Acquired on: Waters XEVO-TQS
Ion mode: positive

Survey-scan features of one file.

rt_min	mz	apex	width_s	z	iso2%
4.28	113.064	3.4e6	26	-	-
4.28	182.996	3.2e6	9	-	-
4.28	120.877	2.8e6	20	-	-
4.28	123.567	2.3e6	4	-	-
4.28	194.907	2.0e6	8	-	-
4.28	171.085	2.0e6	8	-	-
4.28	132.149	1.7e6	6	-	-
4.29	176.592	2.6e6	11	-	-
4.29	139.257	2.6e6	16	-	-
4.29	145.341	2.5e6	13	-	-
4.31	97.630	3.8e6	103	-	-
4.31	88.023	3.5e6	92	-	-
4.31	165.514	3.1e6	10	-	-
4.31	118.508	2.7e6	14	-	-
4.31	166.987	2.7e6	15	-	-
4.31	148.479	2.6e6	10	-	-
4.33	198.942	4.3e6	131	-	-
4.33	138.681	3.6e6	30	-	-
4.33	141.499	3.2e6	49	-	-
4.33	61.253	2.6e6	7	-	-
4.34	60.420	3.8e6	41	-	-
4.34	115.882	3.6e6	46	-	-
4.34	56.257	3.5e6	53	-	-
4.34	171.021	2.1e6	7	-	-
4.36	138.745	3.7e6	72	-	-
4.36	148.607	2.6e6	9	-	-
4.36	115.690	2.5e6	22	-	-
4.36	113.320	2.3e6	7	-	-
4.38	182.804	3.3e6	13	-	-
4.38	116.330	2.8e6	4	-	-
4.38	87.959	2.8e6	10	-	-
4.38	173.006	2.4e6	10	-	-
4.38	170.893	2.4e6	9	-	-
4.38	130.163	2.4e6	23	-	-
4.38	99.935	2.3e6	5	-	-
4.38	182.932	2.1e6	16	-	-
4.39	144.060	2.9e6	7	-	-
4.39	428.176	2.6e6	17	-	-
4.41	138.873	3.6e6	54	-	-
4.41	149.248	2.8e6	12	-	-
4.41	126.257	2.7e6	9	-	-
4.41	128.947	2.2e6	14	-	-
4.43	143.548	2.8e6	27	-	-
4.43	100.256	2.7e6	27	-	-
4.43	85.333	2.4e6	4	-	-
4.43	198.622	2.1e6	11	-	-
4.44	138.809	4.1e6	32	-	-
4.44	165.898	3.7e6	18	-	-
4.44	122.350	3.0e6	20	-	-
4.44	129.843	2.7e6	7	-	-
4.44	116.266	2.7e6	9	-	-
4.44	97.566	2.4e6	7	-	-
4.44	115.562	2.3e6	7	-	-
4.44	121.262	2.1e6	21	-	-
4.46	113.064	3.3e6	31	-	-
4.46	115.754	3.3e6	55	-	-
4.46	97.182	3.3e6	28	-	-
4.46	142.523	3.3e6	31	-	-
4.46	112.808	2.6e6	11	-	-
4.46	120.621	2.0e6	12	-	-
4.48	125.745	2.5e6	9	-	-
4.48	97.438	2.5e6	13	-	-
4.48	121.582	2.5e6	4	-	-
4.48	126.129	2.4e6	9	-	-
4.48	123.567	2.4e6	14	-	-
4.49	199.198	4.1e6	114	-	-
4.49	165.834	3.0e6	31	-	-
4.49	183.188	3.0e6	9	-	-
4.49	161.415	2.8e6	13	-	-
4.51	143.996	2.8e6	12	-	-
4.51	183.060	2.7e6	21	-	-
4.53	116.202	4.6e6	27	-	-
4.53	144.637	3.6e6	51	-	-
4.53	143.548	3.0e6	15	-	-
4.53	125.873	2.7e6	18	-	-
4.53	99.999	2.7e6	7	-	-
4.53	199.390	2.7e6	20	-	-
4.53	128.883	2.2e6	17	-	-
4.54	216.680	3.8e6	28	-	-
4.54	112.872	2.8e6	23	-	-
4.54	161.479	2.1e6	16	-	-
4.54	172.878	2.0e6	8	-	-
4.56	85.077	4.3e6	75	-	-
4.56	141.050	4.1e6	54	-	-
4.56	138.553	3.4e6	13	-	-
4.56	171.149	3.0e6	11	-	-
4.56	139.321	2.9e6	17	-	-
4.56	129.779	2.9e6	14	-	-
4.56	138.617	2.9e6	22	-	-
4.56	171.021	2.6e6	7	-	-
4.56	200.415	2.5e6	7	-	-
4.58	139.193	3.8e6	42	-	-
4.58	165.898	3.6e6	12	-	-
4.58	118.444	3.4e6	61	-	-
4.58	126.001	3.3e6	12	-	-
4.58	170.893	3.1e6	6	-	-
4.58	97.502	2.8e6	8	-	-
4.58	428.112	2.5e6	8	-	-
4.58	141.307	2.3e6	10	-	-
4.58	144.316	2.3e6	7	-	-
4.58	129.011	2.0e6	13	-	-
4.60	96.989	3.8e6	92	-	-
4.60	166.282	3.7e6	32	-	-
4.60	157.317	2.8e6	17	-	-
4.60	183.252	2.3e6	14	-	-
4.60	126.193	2.3e6	12	-	-
4.61	98.206	4.3e6	121	-	-
4.61	140.794	3.9e6	108	-	-
4.61	115.946	3.6e6	70	-	-
4.61	177.169	3.5e6	30	-	-
4.61	143.804	3.3e6	52	-	-
4.61	112.744	2.8e6	12	-	-
4.61	155.908	2.0e6	11	-	-
4.63	138.937	3.6e6	59	-	-
4.63	166.154	3.2e6	28	-	-
4.63	112.296	2.6e6	10	-	-
4.63	148.671	2.5e6	28	-	-
4.65	85.013	4.4e6	39	-	-
4.65	87.447	3.9e6	92	-	-
4.65	139.129	3.7e6	51	-	-
4.65	111.847	3.5e6	10	-	-
4.65	85.333	3.3e6	29	-	-
4.65	98.334	3.2e6	15	-	-
4.65	84.693	3.1e6	38	-	-
4.65	88.215	2.9e6	17	-	-
4.65	143.740	2.9e6	12	-	-
4.65	173.262	2.7e6	18	-	-
4.65	113.192	2.7e6	6	-	-
4.66	141.178	4.1e6	80	-	-
4.66	85.269	3.9e6	40	-	-
4.66	145.213	3.4e6	36	-	-
4.66	84.565	3.2e6	34	-	-
4.66	55.616	3.2e6	10	-	-
4.66	194.715	3.0e6	7	-	-
4.66	97.566	2.8e6	7	-	-
4.66	183.509	2.8e6	17	-	-
4.66	152.001	2.5e6	9	-	-
4.68	140.730	3.6e6	123	-	-
4.68	198.622	2.7e6	6	-	-
4.68	129.715	2.6e6	10	-	-
4.68	124.848	2.4e6	10	-	-
4.70	217.192	4.8e6	38	-	-
4.70	143.484	3.9e6	43	-	-
4.70	56.193	3.8e6	66	-	-
4.70	194.843	3.7e6	45	-	-
4.70	195.484	3.0e6	9	-	-
4.70	116.202	2.9e6	9	-	-
4.70	166.923	2.9e6	22	-	-
4.70	195.356	2.9e6	30	-	-
4.71	217.256	5.4e6	29	-	-
4.71	84.885	4.3e6	84	-	-
4.71	279.370	4.1e6	31	-	-
4.71	98.270	4.0e6	125	-	-
4.71	216.744	3.5e6	34	-	-
4.71	171.341	2.6e6	17	-	-
4.71	171.021	2.3e6	8	-	-
4.73	123.631	4.3e6	87	-	-
4.73	148.927	3.6e6	32	-	-
4.73	182.932	3.2e6	9	-	-
4.73	143.612	3.1e6	35	-	-
4.73	166.346	2.7e6	17	-	-
4.73	98.398	2.1e6	8	-	-
4.73	218.793	2.1e6	6	-	-
4.75	217.384	4.5e6	31	-	-
4.75	216.936	4.4e6	39	-	-
4.75	113.128	4.0e6	61	-	-
4.75	217.448	3.1e6	16	-	-
4.75	148.863	2.5e6	27	-	-
4.75	182.676	2.1e6	8	-	-
4.76	217.128	4.4e6	40	-	-
4.76	195.228	4.3e6	42	-	-
4.76	141.114	3.9e6	149	-	-
4.76	140.602	3.2e6	23	-	-
4.76	170.893	2.5e6	6	-	-
4.76	174.991	1.9e6	7	-	-
4.78	216.872	4.5e6	67	-	-
4.78	216.808	3.8e6	30	-	-
4.78	195.099	3.7e6	44	-	-
4.78	112.872	3.3e6	6	-	-
4.78	182.996	2.6e6	12	-	-
4.78	116.138	2.6e6	12	-	-
4.78	60.996	2.3e6	9	-	-
4.78	149.248	2.2e6	7	-	-
4.80	143.420	5.4e6	44	-	-
4.80	195.035	4.2e6	54	-	-
4.80	194.907	4.1e6	31	-	-
4.80	183.060	4.0e6	37	-	-
4.80	195.420	3.9e6	31	-	-
4.80	98.462	3.3e6	12	-	-
4.81	142.587	5.3e6	74	-	-
4.81	159.302	4.0e6	25	-	-
4.81	194.971	3.9e6	31	-	-
4.81	96.669	3.2e6	22	-	-
4.81	115.882	3.1e6	8	-	-
4.81	172.750	2.6e6	8	-	-
4.83	195.164	4.9e6	30	-	-
4.83	195.292	4.6e6	27	-	-
4.83	217.320	4.2e6	34	-	-
4.83	143.868	3.6e6	51	-	-
4.83	125.040	2.8e6	8	-	-
